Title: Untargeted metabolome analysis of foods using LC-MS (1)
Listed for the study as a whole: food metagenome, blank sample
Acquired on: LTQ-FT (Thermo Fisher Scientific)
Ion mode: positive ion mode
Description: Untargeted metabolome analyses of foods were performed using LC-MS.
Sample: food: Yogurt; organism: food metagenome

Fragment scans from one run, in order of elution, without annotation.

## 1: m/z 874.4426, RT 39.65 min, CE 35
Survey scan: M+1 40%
| m/z | intensidad |
| ---: | ---: |
| 315.188 | 0.038 |
| 426.354 | 0.133 |
| 427.282 | 0.043 |
| 443.364 | 0.072 |
| 497.000 | 0.070 |
| 525.191 | 0.789 |
| 526.242 | 0.232 |
| 527.351 | 0.059 |
| 542.306 | 0.186 |
| 543.302 | 0.062 |
| 560.360 | 0.049 |
| 611.424 | 0.078 |
| 627.390 | 0.059 |
| 638.257 | 0.805 |
| 639.299 | 0.306 |
| 655.310 | 0.612 |
| 656.441 | 0.378 |
| 707.311 | 0.059 |
| 724.506 | 0.193 |
| 725.390 | 0.424 |
| 726.431 | 0.205 |
| 742.356 | 0.557 |
| 743.378 | 0.282 |
| 839.451 | 0.200 |
| 840.471 | 0.122 |
| 856.464 | 0.789 |
| 857.502 | 1.000 |
| 858.483 | 0.130 |

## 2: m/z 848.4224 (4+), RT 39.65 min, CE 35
| m/z | intensidad |
| ---: | ---: |
| 489.854 | 0.088 |
| 547.420 | 0.125 |
| 622.569 | 0.197 |
| 631.554 | 0.398 |
| 668.395 | 0.093 |
| 710.808 | 0.427 |
| 805.271 | 0.124 |
| 817.760 | 0.125 |
| 908.727 | 0.323 |
| 953.259 | 0.092 |
| 974.716 | 0.158 |
| 978.660 | 0.233 |
| 1030.273 | 0.144 |
| 1048.115 | 0.822 |
| 1065.799 | 1.000 |
| 1069.768 | 0.241 |
| 1077.192 | 0.193 |
| 1093.544 | 0.123 |
| 1149.842 | 0.219 |
| 1207.281 | 0.347 |
| 1243.757 | 0.085 |
| 1261.607 | 0.244 |
| 1920.963 | 0.157 |
| 1952.165 | 0.542 |
| 1969.285 | 0.166 |
| 1996.472 | 0.090 |
| 1998.029 | 0.100 |
| 1999.796 | 0.122 |

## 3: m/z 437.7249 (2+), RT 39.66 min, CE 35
| m/z | intensidad |
| ---: | ---: |
| 133.015 | 0.033 |
| 202.057 | 0.028 |
| 203.038 | 0.054 |
| 220.046 | 0.307 |
| 328.061 | 0.030 |
| 333.266 | 0.101 |
| 414.451 | 0.052 |
| 419.925 | 0.243 |
| 420.638 | 0.025 |
| 425.852 | 0.022 |
| 428.837 | 0.856 |
| 525.270 | 0.024 |
| 542.332 | 0.198 |
| 637.206 | 0.022 |
| 638.311 | 0.039 |
| 655.336 | 1.000 |
| 724.449 | 0.044 |
| 725.527 | 0.029 |
| 742.400 | 0.724 |

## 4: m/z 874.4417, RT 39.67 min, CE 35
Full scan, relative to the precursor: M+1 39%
| m/z | intensidad |
| ---: | ---: |
| 315.052 | 0.031 |
| 425.478 | 0.037 |
| 426.286 | 0.156 |
| 443.239 | 0.096 |
| 497.108 | 0.060 |
| 524.596 | 0.173 |
| 525.260 | 0.497 |
| 527.459 | 0.029 |
| 542.354 | 0.207 |
| 560.268 | 0.064 |
| 610.206 | 0.027 |
| 611.254 | 0.070 |
| 621.352 | 0.024 |
| 627.431 | 0.047 |
| 637.672 | 0.086 |
| 638.382 | 0.516 |
| 655.359 | 0.583 |
| 697.164 | 0.032 |
| 706.770 | 0.034 |
| 707.441 | 0.080 |
| 724.375 | 0.160 |
| 725.360 | 0.391 |
| 742.370 | 0.493 |
| 821.319 | 0.026 |
| 838.428 | 0.048 |
| 839.445 | 0.160 |
| 856.515 | 1.000 |
| 857.511 | 0.170 |

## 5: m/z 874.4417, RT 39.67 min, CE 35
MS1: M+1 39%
| m/z | intensidad |
| ---: | ---: |
| 426.223 | 0.189 |
| 443.351 | 0.086 |
| 524.604 | 0.161 |
| 525.266 | 0.610 |
| 526.215 | 0.153 |
| 527.356 | 0.055 |
| 542.277 | 0.278 |
| 543.327 | 0.053 |
| 560.286 | 0.098 |
| 611.371 | 0.064 |
| 627.434 | 0.051 |
| 638.221 | 0.747 |
| 639.319 | 0.180 |
| 655.360 | 0.635 |
| 656.374 | 0.217 |
| 707.260 | 0.130 |
| 708.415 | 0.074 |
| 724.503 | 0.246 |
| 725.414 | 0.435 |
| 726.465 | 0.110 |
| 742.446 | 0.678 |
| 743.494 | 0.188 |
| 838.480 | 0.059 |
| 839.472 | 0.202 |
| 840.487 | 0.088 |
| 856.499 | 1.000 |
| 857.513 | 0.714 |
| 858.346 | 0.084 |

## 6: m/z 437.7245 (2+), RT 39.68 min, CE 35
| m/z | intensidad |
| ---: | ---: |
| 132.955 | 0.028 |
| 202.050 | 0.028 |
| 203.099 | 0.055 |
| 220.112 | 0.260 |
| 328.139 | 0.049 |
| 333.257 | 0.118 |
| 371.687 | 0.035 |
| 419.985 | 0.288 |
| 420.895 | 0.025 |
| 428.790 | 0.887 |
| 429.417 | 0.048 |
| 542.251 | 0.215 |
| 637.645 | 0.030 |
| 638.507 | 0.026 |
| 655.335 | 1.000 |
| 724.435 | 0.071 |
| 742.377 | 0.647 |

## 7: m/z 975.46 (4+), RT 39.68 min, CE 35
| m/z | intensidad |
| ---: | ---: |
| 902.396 | 0.275 |
| 948.352 | 0.074 |
| 984.264 | 0.143 |
| 1052.018 | 0.398 |
| 1105.971 | 0.653 |
| 1149.000 | 0.410 |
| 1203.022 | 1.000 |
| 1753.947 | 0.080 |
| 1877.505 | 0.086 |
| 1912.286 | 0.087 |
| 1921.398 | 0.054 |
| 1928.221 | 0.066 |
| 1936.341 | 0.081 |
| 1942.570 | 0.070 |
| 1944.548 | 0.093 |
| 1957.049 | 0.097 |
| 1961.661 | 0.112 |
| 1964.115 | 0.064 |
| 1970.576 | 0.299 |
| 1979.360 | 0.359 |
| 1980.250 | 0.145 |
| 1985.511 | 0.063 |
| 1986.523 | 0.123 |
| 1990.249 | 0.091 |
| 1991.670 | 0.065 |
| 1995.385 | 0.063 |
| 1997.250 | 0.309 |
| 1998.736 | 0.077 |

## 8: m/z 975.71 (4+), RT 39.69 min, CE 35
| m/z | intensidad |
| ---: | ---: |
| 898.007 | 0.022 |
| 902.618 | 0.202 |
| 903.717 | 0.021 |
| 948.305 | 0.029 |
| 984.370 | 0.196 |
| 1052.072 | 0.614 |
| 1106.040 | 0.640 |
| 1106.917 | 0.083 |
| 1149.119 | 0.454 |
| 1203.127 | 1.000 |
| 1203.761 | 0.029 |
| 1218.334 | 0.022 |
| 1332.791 | 0.025 |
| 1476.076 | 0.048 |
| 1923.500 | 0.070 |
| 1933.165 | 0.038 |
| 1960.542 | 0.024 |
| 1963.509 | 0.029 |
| 1964.464 | 0.031 |
| 1969.572 | 0.104 |
| 1971.298 | 0.041 |
| 1982.328 | 0.037 |
| 1987.157 | 0.038 |
| 1988.313 | 0.054 |
| 1991.468 | 0.028 |
| 1994.945 | 0.022 |
| 1997.689 | 0.102 |
| 1999.423 | 0.067 |

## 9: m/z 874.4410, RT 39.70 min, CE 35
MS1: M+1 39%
| m/z | intensidad |
| ---: | ---: |
| 425.479 | 0.056 |
| 426.217 | 0.234 |
| 443.224 | 0.096 |
| 524.528 | 0.155 |
| 525.289 | 0.612 |
| 526.181 | 0.235 |
| 542.263 | 0.234 |
| 543.307 | 0.074 |
| 560.372 | 0.099 |
| 611.347 | 0.060 |
| 627.431 | 0.059 |
| 637.576 | 0.090 |
| 638.335 | 0.582 |
| 639.362 | 0.237 |
| 655.396 | 0.692 |
| 656.462 | 0.248 |
| 707.304 | 0.141 |
| 724.423 | 0.179 |
| 725.381 | 0.457 |
| 726.411 | 0.158 |
| 742.391 | 0.652 |
| 743.430 | 0.210 |
| 838.573 | 0.056 |
| 839.498 | 0.186 |
| 840.484 | 0.093 |
| 856.530 | 1.000 |
| 857.457 | 0.729 |
| 858.499 | 0.100 |

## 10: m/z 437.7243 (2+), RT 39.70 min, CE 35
| m/z | intensidad |
| ---: | ---: |
| 133.064 | 0.046 |
| 202.169 | 0.041 |
| 203.080 | 0.055 |
| 220.123 | 0.292 |
| 315.287 | 0.021 |
| 328.174 | 0.031 |
| 333.173 | 0.120 |
| 371.828 | 0.021 |
| 414.313 | 0.031 |
| 419.801 | 0.170 |
| 420.538 | 0.097 |
| 428.826 | 0.811 |
| 542.320 | 0.203 |
| 637.428 | 0.037 |
| 638.341 | 0.040 |
| 654.831 | 0.038 |
| 655.466 | 1.000 |
| 724.305 | 0.052 |
| 725.325 | 0.033 |
| 742.440 | 0.780 |

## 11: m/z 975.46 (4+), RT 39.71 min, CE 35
| m/z | intensidad |
| ---: | ---: |
| 789.095 | 0.044 |
| 897.865 | 0.063 |
| 902.375 | 0.199 |
| 984.318 | 0.231 |
| 1051.962 | 0.741 |
| 1105.893 | 0.643 |
| 1148.904 | 0.577 |
| 1197.064 | 0.077 |
| 1202.967 | 1.000 |
| 1332.871 | 0.043 |
| 1903.478 | 0.267 |
| 1920.558 | 0.106 |
| 1925.483 | 0.051 |
| 1928.570 | 0.046 |
| 1957.487 | 0.043 |
| 1964.147 | 0.520 |
| 1965.502 | 0.045 |
| 1967.927 | 0.258 |
| 1974.396 | 0.057 |
| 1975.556 | 0.044 |
| 1980.366 | 0.379 |
| 1984.669 | 0.054 |
| 1985.715 | 0.048 |
| 1987.751 | 0.146 |
| 1990.011 | 0.051 |
| 1992.960 | 0.071 |
| 1994.110 | 0.205 |
| 1999.584 | 0.138 |

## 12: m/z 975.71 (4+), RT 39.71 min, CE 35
| m/z | intensidad |
| ---: | ---: |
| 829.840 | 0.066 |
| 898.215 | 0.041 |
| 902.509 | 0.298 |
| 903.357 | 0.032 |
| 948.379 | 0.036 |
| 984.373 | 0.215 |
| 1052.085 | 0.553 |
| 1081.557 | 0.031 |
| 1106.107 | 0.847 |
| 1149.104 | 0.594 |
| 1203.080 | 1.000 |
| 1203.981 | 0.037 |
| 1476.005 | 0.038 |
| 1942.000 | 0.045 |
| 1946.390 | 0.035 |
| 1949.463 | 0.036 |
| 1953.485 | 0.030 |
| 1955.652 | 0.070 |
| 1957.242 | 0.061 |
| 1961.862 | 0.050 |
| 1964.211 | 0.108 |
| 1965.807 | 0.035 |
| 1971.228 | 0.062 |
| 1977.363 | 0.034 |
| 1978.761 | 0.108 |
| 1979.764 | 0.039 |
| 1989.161 | 0.037 |
| 1991.086 | 0.029 |

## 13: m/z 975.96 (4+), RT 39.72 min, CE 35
| m/z | intensidad |
| ---: | ---: |
| 274.102 | 0.026 |
| 657.363 | 0.035 |
| 789.595 | 0.023 |
| 829.982 | 0.038 |
| 861.837 | 0.028 |
| 898.330 | 0.026 |
| 902.689 | 0.130 |
| 903.695 | 0.031 |
| 948.280 | 0.036 |
| 949.195 | 0.023 |
| 984.540 | 0.161 |
| 1052.151 | 0.406 |
| 1052.820 | 0.085 |
| 1106.233 | 1.000 |
| 1149.201 | 0.487 |
| 1203.252 | 0.936 |
| 1218.910 | 0.040 |
| 1476.100 | 0.036 |
| 1931.155 | 0.027 |
| 1935.704 | 0.041 |
| 1946.442 | 0.027 |
| 1956.439 | 0.066 |
| 1968.683 | 0.023 |
| 1974.279 | 0.025 |
| 1987.938 | 0.032 |
| 1990.194 | 0.044 |
| 1991.516 | 0.023 |
| 1999.054 | 0.079 |

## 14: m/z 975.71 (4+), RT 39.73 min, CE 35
| m/z | intensidad |
| ---: | ---: |
| 789.298 | 0.026 |
| 825.167 | 0.037 |
| 829.794 | 0.025 |
| 902.546 | 0.116 |
| 984.448 | 0.108 |
| 1038.510 | 0.041 |
| 1052.038 | 0.353 |
| 1079.505 | 0.029 |
| 1106.079 | 0.646 |
| 1106.830 | 0.026 |
| 1149.125 | 0.329 |
| 1197.076 | 0.040 |
| 1203.097 | 1.000 |
| 1218.730 | 0.025 |
| 1332.759 | 0.025 |
| 1894.841 | 0.137 |
| 1903.412 | 0.029 |
| 1952.982 | 0.058 |
| 1955.536 | 0.033 |
| 1957.837 | 0.146 |
| 1964.573 | 0.039 |
| 1968.945 | 0.062 |
| 1973.820 | 0.084 |
| 1977.563 | 0.031 |
| 1984.399 | 0.033 |
| 1985.877 | 0.122 |
| 1987.976 | 0.065 |
| 1989.770 | 0.055 |

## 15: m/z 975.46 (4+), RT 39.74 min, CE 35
| m/z | intensidad |
| ---: | ---: |
| 825.366 | 0.047 |
| 829.554 | 0.051 |
| 902.496 | 0.171 |
| 948.088 | 0.042 |
| 984.405 | 0.098 |
| 1051.996 | 0.584 |
| 1079.458 | 0.042 |
| 1106.000 | 0.482 |
| 1107.039 | 0.042 |
| 1149.011 | 0.282 |
| 1202.954 | 1.000 |
| 1887.829 | 0.054 |
| 1925.668 | 0.043 |
| 1926.997 | 0.042 |
| 1930.715 | 0.358 |
| 1955.121 | 0.064 |
| 1955.822 | 0.071 |
| 1966.101 | 0.529 |
| 1974.050 | 0.219 |
| 1977.211 | 0.048 |
| 1981.687 | 0.075 |
| 1985.794 | 0.059 |
| 1986.495 | 0.059 |
| 1988.193 | 0.040 |
| 1991.081 | 0.060 |
| 1994.825 | 0.047 |
| 1995.901 | 0.251 |
| 1999.788 | 0.094 |

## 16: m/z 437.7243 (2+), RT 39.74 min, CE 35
| m/z | intensidad |
| ---: | ---: |
| 133.037 | 0.047 |
| 202.091 | 0.037 |
| 203.086 | 0.062 |
| 220.149 | 0.358 |
| 333.166 | 0.124 |
| 414.263 | 0.029 |
| 420.027 | 0.224 |
| 420.912 | 0.030 |
| 428.970 | 0.993 |
| 525.265 | 0.025 |
| 542.238 | 0.244 |
| 543.313 | 0.042 |
| 638.325 | 0.040 |
| 655.332 | 1.000 |
| 656.435 | 0.244 |
| 724.248 | 0.030 |
| 725.295 | 0.021 |
| 742.417 | 0.705 |
| 743.402 | 0.151 |

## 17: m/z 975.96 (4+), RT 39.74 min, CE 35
| m/z | intensidad |
| ---: | ---: |
| 789.320 | 0.030 |
| 829.755 | 0.084 |
| 862.118 | 0.035 |
| 898.134 | 0.038 |
| 902.649 | 0.192 |
| 948.267 | 0.036 |
| 984.547 | 0.156 |
| 1046.037 | 0.023 |
| 1052.222 | 0.583 |
| 1106.228 | 0.846 |
| 1149.257 | 0.535 |
| 1197.510 | 0.036 |
| 1203.222 | 1.000 |
| 1204.293 | 0.023 |
| 1218.782 | 0.036 |
| 1241.781 | 0.025 |
| 1476.149 | 0.057 |
| 1912.690 | 0.030 |
| 1921.249 | 0.047 |
| 1939.737 | 0.057 |
| 1966.023 | 0.024 |
| 1969.836 | 0.031 |
| 1980.943 | 0.023 |
| 1981.845 | 0.024 |
| 1983.686 | 0.068 |
| 1985.837 | 0.028 |
| 1993.288 | 0.023 |
| 1997.945 | 0.106 |

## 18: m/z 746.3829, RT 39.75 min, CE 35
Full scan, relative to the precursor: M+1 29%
| m/z | intensidad |
| ---: | ---: |
| 298.241 | 0.137 |
| 315.109 | 0.280 |
| 316.178 | 0.141 |
| 414.179 | 0.706 |
| 415.318 | 0.579 |
| 432.327 | 0.359 |
| 433.319 | 0.196 |
| 483.348 | 0.195 |
| 484.336 | 0.228 |
| 500.248 | 0.151 |
| 501.432 | 0.119 |
| 502.428 | 0.141 |
| 511.227 | 0.181 |
| 527.190 | 0.651 |
| 528.259 | 0.778 |
| 579.466 | 0.138 |
| 580.404 | 0.265 |
| 587.430 | 0.119 |
| 596.368 | 0.265 |
| 597.328 | 0.530 |
| 598.329 | 0.324 |
| 614.294 | 0.613 |
| 615.427 | 0.880 |
| 711.610 | 0.138 |
| 712.428 | 0.222 |
| 728.389 | 0.268 |
| 729.408 | 1.000 |
| 730.471 | 0.835 |

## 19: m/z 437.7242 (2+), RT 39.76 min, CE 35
| m/z | intensidad |
| ---: | ---: |
| 133.011 | 0.036 |
| 201.958 | 0.047 |
| 203.167 | 0.081 |
| 220.088 | 0.341 |
| 328.227 | 0.028 |
| 333.247 | 0.140 |
| 371.854 | 0.025 |
| 414.236 | 0.021 |
| 419.982 | 0.188 |
| 420.859 | 0.047 |
| 428.931 | 0.959 |
| 542.306 | 0.237 |
| 543.388 | 0.038 |
| 638.347 | 0.059 |
| 639.487 | 0.020 |
| 655.360 | 1.000 |
| 656.399 | 0.270 |
| 724.446 | 0.030 |
| 725.335 | 0.031 |
| 742.395 | 0.688 |
| 743.415 | 0.214 |

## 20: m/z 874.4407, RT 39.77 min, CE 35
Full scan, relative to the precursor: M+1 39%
| m/z | intensidad |
| ---: | ---: |
| 426.216 | 0.123 |
| 427.199 | 0.156 |
| 428.155 | 0.065 |
| 498.204 | 0.079 |
| 525.385 | 0.407 |
| 526.270 | 0.463 |
| 527.215 | 0.220 |
| 542.328 | 0.073 |
| 543.389 | 0.172 |
| 612.379 | 0.088 |
| 638.324 | 0.219 |
| 639.281 | 0.510 |
| 640.256 | 0.269 |
| 655.703 | 0.217 |
| 656.424 | 0.469 |
| 657.440 | 0.273 |
| 708.358 | 0.094 |
| 725.469 | 0.260 |
| 726.403 | 0.485 |
| 727.391 | 0.213 |
| 742.554 | 0.159 |
| 743.441 | 0.536 |
| 744.358 | 0.360 |
| 840.318 | 0.132 |
| 841.452 | 0.164 |
| 857.516 | 1.000 |
| 858.450 | 0.938 |
| 859.506 | 0.195 |

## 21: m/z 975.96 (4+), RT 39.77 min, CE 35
| m/z | intensidad |
| ---: | ---: |
| 830.161 | 0.034 |
| 862.371 | 0.025 |
| 898.250 | 0.021 |
| 902.465 | 0.094 |
| 903.106 | 0.117 |
| 948.501 | 0.039 |
| 984.558 | 0.187 |
| 1052.144 | 0.556 |
| 1106.182 | 0.820 |
| 1107.330 | 0.028 |
| 1149.254 | 0.492 |
| 1150.335 | 0.024 |
| 1197.413 | 0.030 |
| 1203.240 | 1.000 |
| 1476.042 | 0.027 |
| 1913.260 | 0.051 |
| 1928.723 | 0.021 |
| 1941.238 | 0.083 |
| 1957.510 | 0.022 |
| 1963.031 | 0.054 |
| 1970.431 | 0.073 |
| 1976.833 | 0.080 |
| 1978.832 | 0.026 |
| 1980.573 | 0.024 |
| 1983.860 | 0.039 |
| 1988.883 | 0.059 |
| 1995.517 | 0.231 |
| 1997.395 | 0.068 |

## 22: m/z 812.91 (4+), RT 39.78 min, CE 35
| m/z | intensidad |
| ---: | ---: |
| 417.800 | 0.139 |
| 559.511 | 0.597 |
| 687.199 | 0.128 |
| 704.752 | 0.111 |
| 710.945 | 0.569 |
| 766.932 | 0.222 |
| 779.422 | 0.093 |
| 786.325 | 0.381 |
| 834.553 | 0.303 |
| 859.792 | 0.102 |
| 908.453 | 0.187 |
| 909.099 | 0.226 |
| 949.517 | 0.126 |
| 953.151 | 0.089 |
| 973.789 | 0.113 |
| 1021.796 | 0.128 |
| 1030.356 | 0.129 |
| 1048.410 | 0.400 |
| 1065.622 | 1.000 |
| 1066.241 | 0.675 |
| 1117.567 | 0.359 |
| 1118.514 | 0.169 |
| 1149.878 | 0.201 |
| 1207.486 | 0.311 |
| 1964.810 | 0.159 |
| 1966.209 | 0.208 |
| 1994.033 | 0.090 |
| 1999.510 | 0.296 |

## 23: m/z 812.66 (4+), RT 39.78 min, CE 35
| m/z | intensidad |
| ---: | ---: |
| 475.465 | 0.071 |
| 559.415 | 0.373 |
| 687.139 | 0.103 |
| 704.562 | 0.111 |
| 710.771 | 0.395 |
| 766.798 | 0.091 |
| 786.232 | 0.201 |
| 834.705 | 0.196 |
| 908.695 | 0.252 |
| 949.573 | 0.065 |
| 973.805 | 0.098 |
| 983.719 | 0.093 |
| 1021.675 | 0.080 |
| 1048.080 | 0.404 |
| 1065.763 | 1.000 |
| 1066.837 | 0.070 |
| 1117.618 | 0.256 |
| 1118.759 | 0.068 |
| 1149.605 | 0.096 |
| 1207.233 | 0.132 |
| 1886.479 | 0.067 |
| 1927.457 | 0.139 |
| 1943.730 | 0.111 |
| 1946.290 | 0.082 |
| 1971.054 | 0.091 |
| 1982.444 | 0.066 |
| 1992.380 | 0.222 |
| 1994.665 | 0.067 |

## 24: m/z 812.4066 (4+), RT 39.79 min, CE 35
| m/z | intensidad |
| ---: | ---: |
| 524.369 | 0.070 |
| 559.447 | 0.490 |
| 687.309 | 0.180 |
| 710.961 | 0.509 |
| 766.880 | 0.215 |
| 786.332 | 0.437 |
| 834.585 | 0.325 |
| 908.558 | 0.337 |
| 949.482 | 0.192 |
| 953.104 | 0.146 |
| 973.971 | 0.103 |
| 983.909 | 0.090 |
| 993.779 | 0.122 |
| 1021.715 | 0.189 |
| 1030.208 | 0.143 |
| 1048.118 | 0.545 |
| 1065.650 | 1.000 |
| 1066.273 | 0.208 |
| 1117.586 | 0.468 |
| 1118.819 | 0.094 |
| 1149.725 | 0.188 |
| 1207.290 | 0.213 |
| 1886.829 | 0.140 |
| 1930.104 | 0.130 |
| 1955.921 | 0.074 |
| 1970.206 | 0.107 |
| 1982.210 | 0.096 |
| 1985.916 | 0.097 |

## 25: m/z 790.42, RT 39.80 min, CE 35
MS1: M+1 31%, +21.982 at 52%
| m/z | intensidad |
| ---: | ---: |
| 316.113 | 0.025 |
| 411.256 | 0.027 |
| 413.297 | 0.027 |
| 429.232 | 0.083 |
| 463.305 | 0.058 |
| 490.185 | 0.034 |
| 508.495 | 0.048 |
| 512.303 | 0.159 |
| 524.324 | 0.025 |
| 526.262 | 0.100 |
| 530.380 | 0.039 |
| 544.248 | 0.194 |
| 576.485 | 0.091 |
| 580.450 | 0.029 |
| 597.374 | 0.037 |
| 598.427 | 0.044 |
| 607.322 | 0.194 |
| 615.431 | 0.078 |
| 625.361 | 1.000 |
| 643.408 | 0.818 |
| 702.456 | 0.032 |
| 720.156 | 0.483 |
| 736.391 | 0.033 |
| 749.867 | 0.060 |
| 754.497 | 0.049 |
| 756.957 | 0.438 |
| 771.916 | 0.049 |
| 772.633 | 0.154 |

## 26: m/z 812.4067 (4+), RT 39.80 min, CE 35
| m/z | intensidad |
| ---: | ---: |
| 559.546 | 0.286 |
| 687.257 | 0.122 |
| 710.946 | 0.554 |
| 767.068 | 0.105 |
| 786.364 | 0.183 |
| 834.503 | 0.198 |
| 908.922 | 0.259 |
| 949.534 | 0.079 |
| 953.207 | 0.082 |
| 973.682 | 0.074 |
| 974.826 | 0.069 |
| 993.884 | 0.053 |
| 1021.711 | 0.098 |
| 1030.060 | 0.114 |
| 1030.810 | 0.045 |
| 1048.126 | 0.338 |
| 1065.804 | 1.000 |
| 1117.574 | 0.257 |
| 1118.598 | 0.097 |
| 1149.836 | 0.111 |
| 1207.447 | 0.176 |
| 1953.420 | 0.103 |
| 1956.766 | 0.062 |
| 1964.901 | 0.076 |
| 1976.569 | 0.048 |
| 1980.300 | 0.046 |
| 1986.072 | 0.059 |
| 1998.123 | 0.075 |

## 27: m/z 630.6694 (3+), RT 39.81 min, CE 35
| m/z | intensidad |
| ---: | ---: |
| 538.140 | 0.247 |
| 574.142 | 0.031 |
| 577.665 | 0.072 |
| 581.148 | 0.025 |
| 587.147 | 0.340 |
| 601.971 | 0.037 |
| 707.032 | 0.050 |
| 771.003 | 0.119 |
| 771.660 | 0.047 |
| 787.508 | 0.023 |
| 806.640 | 0.770 |
| 860.643 | 0.024 |
| 880.227 | 1.000 |

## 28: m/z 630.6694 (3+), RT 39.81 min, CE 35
| m/z | intensidad |
| ---: | ---: |
| 538.219 | 0.195 |
| 538.965 | 0.022 |
| 577.883 | 0.051 |
| 587.226 | 0.394 |
| 587.869 | 0.050 |
| 601.815 | 0.045 |
| 615.541 | 0.022 |
| 706.914 | 0.045 |
| 707.731 | 0.029 |
| 770.979 | 0.097 |
| 771.658 | 0.089 |
| 806.724 | 0.836 |
| 807.662 | 0.065 |
| 880.340 | 1.000 |
| 1838.520 | 0.042 |

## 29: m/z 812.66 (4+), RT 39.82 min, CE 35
| m/z | intensidad |
| ---: | ---: |
| 417.863 | 0.059 |
| 559.370 | 0.263 |
| 687.260 | 0.105 |
| 704.286 | 0.070 |
| 710.852 | 0.379 |
| 766.695 | 0.054 |
| 786.197 | 0.171 |
| 834.535 | 0.225 |
| 908.713 | 0.328 |
| 949.533 | 0.093 |
| 953.245 | 0.048 |
| 973.681 | 0.064 |
| 974.670 | 0.054 |
| 1021.714 | 0.070 |
| 1030.218 | 0.083 |
| 1048.066 | 0.306 |
| 1065.798 | 1.000 |
| 1117.689 | 0.301 |
| 1118.686 | 0.049 |
| 1149.893 | 0.122 |
| 1207.332 | 0.208 |
| 1954.502 | 0.049 |
| 1967.774 | 0.071 |
| 1971.221 | 0.065 |
| 1976.139 | 0.047 |
| 1977.155 | 0.139 |
| 1991.401 | 0.064 |
| 1994.770 | 0.233 |

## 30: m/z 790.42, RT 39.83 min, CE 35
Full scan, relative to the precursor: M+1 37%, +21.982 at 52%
| m/z | intensidad |
| ---: | ---: |
| 411.297 | 0.025 |
| 413.232 | 0.031 |
| 429.263 | 0.078 |
| 463.292 | 0.064 |
| 490.235 | 0.032 |
| 494.232 | 0.026 |
| 508.292 | 0.065 |
| 512.164 | 0.123 |
| 526.252 | 0.106 |
| 530.223 | 0.053 |
| 544.350 | 0.209 |
| 576.425 | 0.087 |
| 580.408 | 0.023 |
| 597.307 | 0.044 |
| 598.484 | 0.043 |
| 607.360 | 0.172 |
| 615.366 | 0.071 |
| 625.415 | 1.000 |
| 643.335 | 0.833 |
| 702.372 | 0.058 |
| 720.192 | 0.436 |
| 749.780 | 0.053 |
| 754.456 | 0.048 |
| 756.955 | 0.352 |
| 772.417 | 0.171 |
